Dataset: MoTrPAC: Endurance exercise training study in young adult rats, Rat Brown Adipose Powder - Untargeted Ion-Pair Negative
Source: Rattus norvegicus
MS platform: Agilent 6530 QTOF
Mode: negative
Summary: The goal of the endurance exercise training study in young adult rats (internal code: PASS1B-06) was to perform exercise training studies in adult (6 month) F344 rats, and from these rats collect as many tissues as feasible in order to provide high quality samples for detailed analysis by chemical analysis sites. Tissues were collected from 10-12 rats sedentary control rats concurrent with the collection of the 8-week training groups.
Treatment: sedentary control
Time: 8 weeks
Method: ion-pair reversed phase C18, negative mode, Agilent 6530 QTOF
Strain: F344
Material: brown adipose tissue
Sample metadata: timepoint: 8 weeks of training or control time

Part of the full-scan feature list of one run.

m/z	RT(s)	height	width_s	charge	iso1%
1100.116	512	3.3e3	8	1	39
896.618	512	2.9e3	6	2	61
888.631	512	2.6e3	7	2	70
670.092	512	2.4e3	8	-	-
1054.200	512	2.4e3	7	-	-
885.624	512	2.3e3	5	2	85
1185.087	512	2.2e3	9	1	59
1055.201	513	1.1e4	6	-	-
794.060	513	9.3e3	9	1	35
504.045	513	8.6e3	9	1	25
793.046	513	7.7e3	7	-	-
510.061	513	6.9e3	10	1	26
78.960	513	6.5e3	7	-	-
709.125	513	5.0e3	6	1	34
450.040	513	4.8e3	11	1	31
1056.188	513	4.6e3	7	1	42
316.074	513	4.1e3	6	-	-
737.083	513	3.9e3	8	1	28
464.974	513	3.8e3	9	-	-
1070.151	513	3.7e3	6	2	77
1077.183	513	3.7e3	6	-	-
146.082	513	3.6e3	6	-	-
274.023	513	3.6e3	9	-	-
1059.159	513	3.1e3	5	2	89
88.041	513	2.9e3	5	-	-
666.110	513	2.9e3	6	-	-
672.127	513	2.8e3	7	-	-
899.623	513	2.7e3	6	2	79
749.038	513	2.1e3	7	-	-
463.995	513	2.1e3	9	-	-
459.196	514	6.6e3	5	-	-
1062.666	514	6.4e3	6	1	25
443.987	514	4.8e3	6	-	-
815.028	514	4.6e3	9	-	-
813.074	514	4.2e3	11	1	33
526.028	514	3.7e3	10	1	23
1140.108	514	3.3e3	5	1	60
1162.089	514	3.0e3	8	-	-
385.084	514	2.9e3	7	-	-
337.020	514	2.8e3	8	-	-
493.133	514	2.7e3	5	-	-
382.108	514	2.7e3	7	-	-
663.133	514	2.5e3	6	-	-
382.041	514	2.4e3	6	-	-
730.119	514	2.4e3	7	-	-
376.092	514	2.4e3	6	-	-
956.195	514	2.3e3	5	-	-
379.068	514	2.1e3	6	-	-
316.035	514	2.1e3	6	-	-
368.038	515	7.3e3	8	-	-
325.108	515	5.6e3	6	-	-
879.040	515	3.5e3	13	1	30
96.970	515	3.2e3	7	-	-
1081.140	515	2.8e3	8	2	80
1164.104	515	2.3e3	8	-	-
499.989	515	2.1e3	9	-	-
130.944	516	6.2e3	15	-	-
513.036	516	5.9e3	12	1	23
438.128	516	5.7e3	6	1	17
1169.124	516	5.5e3	10	1	45
722.194	516	3.2e3	5	-	-
530.960	516	2.4e3	13	-	-
535.018	516	2.2e3	14	-	-
509.994	517	5.4e3	12	1	24
885.056	517	5.4e3	12	-	-
453.015	517	2.5e3	14	-	-
656.176	518	5.0e3	5	1	32
1011.311	518	3.1e3	14	1	59
407.043	518	2.4e3	4	-	-
611.004	518	2.1e3	11	-	-
411.042	519	3.0e3	5	-	-
132.924	519	2.8e3	19	-	-
594.972	519	2.5e3	19	1	27
391.115	519	2.1e3	4	-	-
394.090	520	7.2e3	6	-	-
161.913	520	5.5e3	24	-	-
59.014	520	5.0e3	59	-	-
116.928	520	2.7e3	26	-	-
600.989	521	4.0e3	16	1	19
115.921	521	2.8e3	13	-	-
685.966	521	2.7e3	18	1	23
219.977	522	5.1e3	25	-	-
381.009	525	3.6e3	22	-	-
869.215	527	2.9e3	7	1	54
141.017	528	4.2e3	26	-	-
463.012	532	2.1e3	16	-	-
280.159	533	3.5e3	27	1	22
383.984	533	3.2e3	20	-	-
231.943	533	2.2e3	17	-	-
143.991	534	4.4e3	26	-	-
326.193	534	2.9e3	20	1	22
401.898	535	2.7e3	21	-	-
225.926	536	6.1e3	20	-	-
124.984	536	3.9e3	32	-	-
316.921	536	2.1e3	18	-	-
222.952	537	4.3e3	23	-	-
245.035	537	2.5e3	9	-	-
243.899	537	2.1e3	18	-	-
413.023	539	2.4e3	6	-	-
486.876	539	2.3e3	14	-	-
395.881	539	2.1e3	13	-	-
328.045	540	1.1e4	6	1	11
582.190	541	4.0e3	6	1	30
940.199	542	5.0e3	5	-	-
980.190	542	5.0e3	10	1	50
734.067	542	3.8e3	10	-	-
671.076	542	3.4e3	10	-	-
756.053	542	3.2e3	5	-	-
1002.170	542	2.4e3	9	1	48
962.184	542	2.1e3	9	-	-
656.111	543	5.2e3	10	-	-
731.100	543	2.3e3	10	1	31
950.193	543	2.2e3	5	1	55
305.069	544	5.6e3	6	2	39
928.212	544	2.3e3	7	2	84
961.194	544	2.3e3	8	-	-
667.064	545	7.6e3	7	1	31
844.358	545	2.7e3	8	1	50
733.052	545	2.5e3	10	-	-
652.170	545	2.2e3	7	1	54
650.097	546	4.8e3	10	-	-
661.127	547	9.3e3	6	1	30
740.086	547	3.8e3	11	1	36
651.094	547	3.6e3	10	1	40
657.108	547	3.6e3	9	1	37
773.197	547	2.9e3	7	1	42
1194.785	547	2.8e3	4	-	-
630.119	547	2.4e3	7	-	-
1166.274	548	7.2e3	5	1	65
1007.239	548	6.3e3	6	1	41
1029.221	548	4.2e3	6	1	47
417.070	548	2.6e3	5	-	-
576.104	549	6.7e3	6	1	29
485.102	549	5.1e3	5	-	-
1188.256	549	4.3e3	5	1	53
677.090	549	2.6e3	10	-	-
201.997	550	4.4e3	4	-	-
223.979	550	4.0e3	4	-	-
221.004	550	3.6e3	4	-	-
641.154	550	3.3e3	5	1	28
217.962	550	2.7e3	5	-	-
214.987	551	3.4e3	5	-	-
1033.214	552	8.6e3	3	1	40
350.037	552	7.0e3	4	-	-
338.066	552	4.6e3	6	-	-
218.967	552	3.2e3	4	-	-
304.061	553	7.3e3	7	-	-
1149.211	553	2.1e3	8	2	75
341.085	554	6.6e3	6	-	-
120.981	554	5.3e3	7	-	-
1192.664	554	3.0e3	7	2	86
1073.152	554	3.0e3	5	1	28
730.076	554	2.9e3	8	-	-
387.972	554	2.6e3	5	-	-
1178.664	554	2.3e3	6	2	83
979.158	554	2.1e3	9	1	49
960.146	555	1.1e4	6	1	14
403.054	555	1.0e4	6	1	13
1036.162	555	9.5e3	6	1	30
854.128	555	8.2e3	6	2	54
1181.672	555	8.2e3	7	1	40
970.637	555	5.9e3	7	1	28
309.954	555	5.5e3	8	-	-
923.102	555	5.4e3	6	-	-
629.134	555	5.0e3	7	1	35
519.042	555	4.3e3	7	-	-
536.068	555	4.2e3	7	1	28
308.003	555	4.1e3	6	-	-
1058.149	555	3.6e3	6	1	38
1045.172	555	3.3e3	6	2	68
1150.688	555	3.3e3	4	2	71
971.140	555	3.3e3	7	-	-
1195.198	555	2.6e3	4	-	-
1185.240	555	2.4e3	6	-	-
483.019	555	2.4e3	5	-	-
1189.656	555	2.3e3	6	1	48
271.985	555	2.3e3	6	-	-
1195.529	555	2.1e3	4	-	-
1124.519	555	2.1e3	4	-	-
881.084	556	9.1e3	8	1	30
1092.120	556	9.1e3	7	-	-
232.010	556	5.9e3	10	-	-
670.049	556	5.9e3	10	1	16
557.092	556	5.6e3	11	-	-
1182.173	556	5.5e3	7	1	22
1076.655	556	4.9e3	7	1	24
768.128	556	3.5e3	10	-	-
1194.862	556	3.3e3	4	-	-
1087.146	556	3.2e3	7	2	68
967.628	556	2.7e3	5	-	-
158.925	556	2.1e3	5	-	-
399.046	557	1.0e4	6	1	15
311.977	557	7.6e3	8	-	-
163.937	557	7.3e3	10	-	-
523.012	557	5.8e3	8	1	14
295.006	557	5.0e3	11	-	-
1114.105	557	4.7e3	8	1	33
198.918	557	3.6e3	9	-	-
1076.346	557	3.4e3	8	1	31
506.040	557	3.3e3	9	-	-
459.013	557	2.9e3	7	-	-
676.063	558	1.1e4	6	1	23
1120.116	558	6.0e3	6	1	29
181.947	558	4.5e3	11	-	-
903.069	558	3.2e3	10	1	33
981.628	558	2.4e3	7	-	-
528.024	559	4.7e3	6	1	15
909.082	559	4.3e3	5	1	39
761.041	559	3.6e3	5	-	-
522.007	559	2.6e3	8	-	-
1142.099	559	2.4e3	5	-	-
824.176	560	7.8e3	6	-	-
846.157	560	7.0e3	5	1	40
1035.211	560	6.9e3	5	-	-
1057.186	560	6.0e3	9	-	-
635.122	560	3.4e3	5	-	-
1079.174	560	2.8e3	4	-	-
815.105	561	8.3e3	4	1	22
837.086	561	5.7e3	5	1	23
698.117	561	5.2e3	6	1	28
1048.122	561	3.0e3	4	1	36
1026.140	561	2.5e3	4	-	-
820.046	562	5.7e3	5	1	32
1009.102	562	5.0e3	4	-	-
987.120	562	4.1e3	4	-	-
626.052	562	3.3e3	5	1	35
1031.080	562	2.9e3	4	-	-
689.049	562	2.6e3	5	-	-
1153.084	563	7.9e3	5	1	38
622.069	563	7.4e3	6	1	21
672.007	563	6.0e3	7	1	20
1170.124	563	3.3e3	5	-	-
1175.065	563	3.0e3	5	1	39
665.099	563	2.8e3	6	-	-
665.989	563	2.5e3	7	1	31
1179.199	563	2.2e3	4	-	-
1192.107	563	2.2e3	4	-	-
289.017	564	3.6e3	5	-	-
1050.127	564	2.7e3	8	1	32
817.109	564	2.7e3	9	-	-
650.030	564	2.6e3	9	-	-
1028.144	564	2.2e3	5	-	-
133.014	565	8.0e3	7	-	-
704.042	566	4.2e3	6	1	30
644.029	566	3.1e3	7	-	-
217.993	566	2.8e3	8	-	-
707.017	567	6.7e3	7	1	29
798.014	567	5.9e3	7	1	26
861.074	567	5.9e3	8	1	35
710.058	567	3.2e3	7	-	-
726.031	567	2.5e3	7	1	37
953.139	567	2.1e3	7	1	56
463.088	568	4.5e3	6	-	-
993.113	568	3.0e3	5	1	39
791.996	568	2.5e3	8	-	-
882.991	568	2.4e3	9	-	-
1015.099	569	2.8e3	5	1	40
174.040	570	7.4e3	5	-	-
259.018	570	4.7e3	6	-	-
408.016	570	2.8e3	7	-	-
663.086	571	2.6e3	6	1	40
354.043	572	7.4e3	6	1	16
698.121	572	5.5e3	8	1	35
272.089	572	4.6e3	7	-	-
143.991	572	3.5e3	21	-	-
673.052	574	5.8e3	5	1	27
217.003	574	5.2e3	28	-	-
141.017	574	3.7e3	19	-	-
467.091	575	4.4e3	6	-	-
633.126	575	3.3e3	18	1	32
161.913	575	3.3e3	12	-	-
468.094	575	2.4e3	6	-	-
486.877	575	2.1e3	8	-	-
219.977	576	3.5e3	15	-	-
703.064	576	2.7e3	6	-	-
299.007	576	2.5e3	32	-	-
225.926	577	4.1e3	10	-	-
640.072	577	2.2e3	4	-	-
214.181	578	2.1e3	64	-	-
743.985	579	3.2e3	6	1	28
404.150	579	3.0e3	9	1	41
750.002	580	7.5e3	8	1	26
662.049	580	3.2e3	5	-	-
876.256	580	2.3e3	7	-	-
828.965	580	2.2e3	8	1	36
1183.082	581	6.1e3	6	1	33
659.009	581	5.5e3	6	1	29
791.082	581	5.0e3	8	1	29
382.100	581	4.0e3	5	-	-
834.979	581	4.0e3	8	1	26
1177.065	581	3.3e3	6	1	40
1155.084	581	2.9e3	6	1	45
656.032	581	2.9e3	7	-	-
657.992	581	2.6e3	6	-	-
566.123	581	2.1e3	5	-	-
919.956	581	2.1e3	7	-	-
788.068	582	8.9e3	6	1	29
810.050	582	5.2e3	6	1	36
135.030	582	3.2e3	5	-	-
832.032	582	2.6e3	7	-	-
687.050	582	2.2e3	6	-	-
682.128	583	7.9e3	14	1	32
442.017	583	7.7e3	7	1	16
1001.088	583	2.3e3	5	-	-
160.044	584	7.8e3	5	1	14
245.022	584	6.3e3	4	-	-
115.004	584	4.7e3	4	-	-
962.066	584	3.2e3	4	1	37
242.047	584	3.0e3	5	-	-
193.171	584	2.7e3	18	-	-
678.095	584	2.3e3	6	1	43
766.042	584	2.1e3	5	-	-
487.973	586	3.1e3	6	-	-
137.038	587	5.8e3	4	-	-
363.160	587	4.2e3	5	1	26
369.277	587	4.2e3	9	1	29
222.016	587	2.4e3	5	-	-
184.987	587	2.2e3	7	-	-
827.045	588	1.1e4	4	1	27
620.021	588	1.1e4	6	1	17
59.015	588	8.6e3	9	-	-
764.050	588	6.3e3	4	1	31
849.028	588	3.4e3	4	1	35
442.066	588	2.8e3	4	-	-
119.036	588	2.3e3	9	-	-
928.061	588	2.2e3	4	1	21
457.017	588	2.1e3	4	-	-
862.018	589	8.0e3	4	1	30
938.003	590	5.8e3	4	-	-
959.985	590	5.5e3	4	1	25
455.058	590	3.4e3	4	-	-
670.049	590	3.0e3	4	1	31
216.910	590	2.6e3	5	-	-
709.114	590	2.2e3	5	1	41
904.018	592	7.7e3	4	1	23
194.928	592	7.5e3	5	-	-
800.036	592	3.6e3	5	1	28
806.050	593	8.2e3	6	1	35
765.061	593	5.0e3	7	-	-
424.125	593	3.2e3	6	-	-
760.070	593	3.1e3	5	1	36
891.025	593	2.6e3	5	1	42
696.144	594	1.1e4	13	1	33
662.102	594	8.5e3	7	1	28
749.095	594	3.6e3	7	1	39
768.102	594	3.0e3	7	1	35
1124.061	594	2.3e3	4	-	-
1004.112	595	1.1e4	5	1	35
1026.095	595	8.2e3	5	1	38
540.054	595	5.7e3	7	1	19
1048.077	595	2.8e3	4	1	31
766.020	595	5.6e3	4	-	-
1135.111	595	5.5e3	5	1	52
725.097	595	4.8e3	8	1	29
856.054	595	4.0e3	4	1	45
360.971	595	2.6e3	7	-	-
523.990	595	2.5e3	7	-	-
1157.092	595	2.5e3	5	-	-
853.052	596	1.1e4	5	1	35
999.109	596	9.6e3	5	1	35
448.004	596	9.1e3	6	1	16
594.062	596	7.0e3	5	1	19
875.034	596	5.9e3	6	1	31
788.000	596	3.2e3	6	1	29
897.014	596	2.4e3	6	-	-
532.982	597	7.1e3	7	1	15
1021.091	597	6.0e3	5	1	35
679.040	597	3.9e3	6	1	19
617.959	597	3.3e3	7	-	-
614.926	597	2.9e3	6	1	33
1043.072	597	2.7e3	5	-	-
780.035	598	2.1e3	5	-	-
353.005	599	7.8e3	6	-	-
609.129	600	5.8e3	12	1	31
463.089	600	2.6e3	6	1	27
374.987	600	2.1e3	5	-	-
191.020	601	6.1e3	8	1	10
275.998	601	3.2e3	7	-	-
297.980	601	2.8e3	6	-	-
805.146	602	4.3e3	6	1	61
706.121	604	5.4e3	6	1	33
791.097	604	3.2e3	6	-	-
389.078	604	2.2e3	5	-	-
246.017	604	2.2e3	7	-	-
720.143	605	2.2e3	7	1	37
457.603	606	3.4e3	6	2	50
960.178	606	2.3e3	7	1	23
938.194	607	6.9e3	6	1	40
493.107	607	6.7e3	6	1	24
803.839	607	5.2e3	11	1	31
871.230	609	2.1e3	8	1	47
124.984	611	6.4e3	27	-	-
399.100	611	6.1e3	5	1	21
942.248	612	1.0e4	6	1	39
455.098	612	7.3e3	6	-	-
338.990	612	3.0e3	7	-	-
964.228	612	3.0e3	6	1	34
219.978	612	2.4e3	34	-	-
467.182	614	4.3e3	6	1	25
141.017	615	3.7e3	35	-	-
